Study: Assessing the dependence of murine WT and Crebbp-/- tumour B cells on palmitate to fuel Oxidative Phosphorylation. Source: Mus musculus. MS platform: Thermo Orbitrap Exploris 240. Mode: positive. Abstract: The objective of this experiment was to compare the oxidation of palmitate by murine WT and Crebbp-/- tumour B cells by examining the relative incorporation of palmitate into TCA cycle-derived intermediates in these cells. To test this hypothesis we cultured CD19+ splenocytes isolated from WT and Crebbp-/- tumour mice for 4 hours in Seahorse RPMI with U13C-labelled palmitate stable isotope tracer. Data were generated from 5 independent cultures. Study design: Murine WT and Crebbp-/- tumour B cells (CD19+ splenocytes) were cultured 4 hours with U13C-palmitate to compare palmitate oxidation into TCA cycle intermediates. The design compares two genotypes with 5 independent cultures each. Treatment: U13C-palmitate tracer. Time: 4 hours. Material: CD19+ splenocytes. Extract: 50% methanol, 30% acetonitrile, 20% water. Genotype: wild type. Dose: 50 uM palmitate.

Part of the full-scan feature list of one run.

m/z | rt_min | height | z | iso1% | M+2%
202.107 | 8.09 | 4.5e4 | - | - | -
122.097 | 8.10 | 3.4e5 | - | - | -
98.071 | 8.10 | 3.3e5 | - | - | -
85.076 | 8.10 | 2.9e5 | - | - | -
103.087 | 8.10 | 2.7e5 | - | - | -
126.103 | 8.10 | 6.8e4 | - | - | -
252.049 | 8.10 | 6.7e4 | - | - | -
323.102 | 8.10 | 6.7e4 | - | - | -
236.128 | 8.10 | 4.6e4 | - | - | -
114.066 | 8.10 | 4.4e4 | - | - | -
150.065 | 8.12 | 1.5e5 | - | - | -
240.171 | 8.12 | 5.0e4 | - | - | -
183.138 | 8.12 | 4.1e4 | - | - | -
188.128 | 8.12 | 4.1e4 | - | - | -
212.100 | 8.13 | 9.2e5 | - | - | -
212.103 | 8.13 | 4.8e5 | - | - | -
340.081 | 8.13 | 6.3e4 | - | - | -
148.095 | 8.13 | 4.7e4 | - | - | -
153.077 | 8.15 | 1.0e6 | - | - | -
235.080 | 8.15 | 4.1e5 | - | - | -
148.056 | 8.15 | 1.5e5 | - | - | -
345.084 | 8.15 | 7.3e4 | - | - | -
855.841 | 8.15 | 6.2e4 | - | - | -
401.195 | 8.15 | 6.0e4 | - | - | -
175.133 | 8.15 | 5.6e4 | - | - | -
493.091 | 8.15 | 5.5e4 | - | - | -
361.183 | 8.15 | 5.4e4 | - | - | -
227.103 | 8.15 | 4.4e4 | - | - | -
229.041 | 8.15 | 4.0e4 | - | - | -
212.088 | 8.16 | 5.6e5 | - | - | -
104.062 | 8.16 | 2.7e5 | - | - | -
236.073 | 8.16 | 2.6e5 | - | - | -
193.028 | 8.16 | 8.7e4 | - | - | -
212.054 | 8.16 | 8.1e4 | - | - | -
856.041 | 8.16 | 7.5e4 | - | - | -
242.158 | 8.16 | 5.4e4 | - | - | -
339.077 | 8.16 | 5.0e4 | - | - | -
97.040 | 8.16 | 4.9e4 | - | - | -
297.120 | 8.16 | 4.7e4 | - | - | -
481.117 | 8.16 | 4.2e4 | - | - | -
132.057 | 8.18 | 8.6e5 | - | - | -
86.051 | 8.18 | 2.6e5 | - | - | -
105.065 | 8.18 | 1.5e5 | - | - | -
170.042 | 8.18 | 1.4e5 | - | - | -
226.038 | 8.18 | 1.4e5 | - | - | -
363.162 | 8.18 | 1.3e5 | - | - | -
212.138 | 8.18 | 1.1e5 | - | - | -
212.077 | 8.18 | 1.0e5 | - | - | -
88.058 | 8.18 | 7.2e4 | - | - | -
319.090 | 8.18 | 6.9e4 | - | - | -
272.113 | 8.18 | 6.6e4 | - | - | -
112.076 | 8.18 | 4.9e4 | - | - | -
201.112 | 8.18 | 4.8e4 | - | - | -
359.148 | 8.19 | 9.2e5 | 1 | 27 | 4
102.055 | 8.19 | 7.6e5 | - | - | -
106.050 | 8.19 | 7.1e5 | - | - | -
212.089 | 8.19 | 5.6e5 | - | - | -
131.053 | 8.19 | 5.1e5 | - | - | -
361.155 | 8.19 | 3.9e5 | - | - | -
76.039 | 8.19 | 3.9e5 | - | - | -
362.158 | 8.19 | 2.4e5 | - | - | -
290.123 | 8.19 | 2.2e5 | - | - | -
103.058 | 8.19 | 2.1e5 | - | - | -
87.055 | 8.19 | 1.7e5 | - | - | -
135.067 | 8.19 | 1.1e5 | - | - | -
172.049 | 8.19 | 8.9e4 | - | - | -
530.271 | 8.19 | 8.5e4 | - | - | -
196.080 | 8.19 | 7.7e4 | - | - | -
484.127 | 8.19 | 6.8e4 | - | - | -
405.119 | 8.19 | 6.5e4 | - | - | -
480.114 | 8.19 | 6.2e4 | - | - | -
334.064 | 8.19 | 6.0e4 | - | - | -
341.084 | 8.19 | 5.9e4 | - | - | -
321.096 | 8.19 | 5.6e4 | - | - | -
364.165 | 8.19 | 5.5e4 | - | - | -
342.088 | 8.19 | 5.4e4 | - | - | -
483.124 | 8.19 | 5.2e4 | - | - | -
336.071 | 8.19 | 4.4e4 | - | - | -
84.045 | 8.21 | 8.3e5 | - | - | -
216.063 | 8.21 | 3.3e5 | - | - | -
134.063 | 8.21 | 3.0e5 | - | - | -
85.048 | 8.21 | 2.6e5 | - | - | -
194.031 | 8.21 | 1.5e5 | - | - | -
333.061 | 8.21 | 9.5e4 | - | - | -
449.133 | 8.21 | 8.3e4 | - | - | -
317.083 | 8.21 | 8.3e4 | - | - | -
335.067 | 8.21 | 7.3e4 | - | - | -
381.130 | 8.21 | 6.7e4 | - | - | -
482.121 | 8.21 | 6.0e4 | - | - | -
295.114 | 8.21 | 5.9e4 | - | - | -
312.054 | 8.21 | 5.3e4 | - | - | -
171.046 | 8.21 | 5.2e4 | - | - | -
228.044 | 8.21 | 5.2e4 | - | - | -
216.159 | 8.21 | 4.9e4 | - | - | -
397.685 | 8.21 | 4.8e4 | - | - | -
532.278 | 8.21 | 4.7e4 | - | - | -
337.074 | 8.21 | 4.6e4 | - | - | -
235.077 | 8.21 | 4.5e4 | - | - | -
344.228 | 8.21 | 4.5e4 | - | - | -
229.143 | 8.21 | 4.1e4 | - | - | -
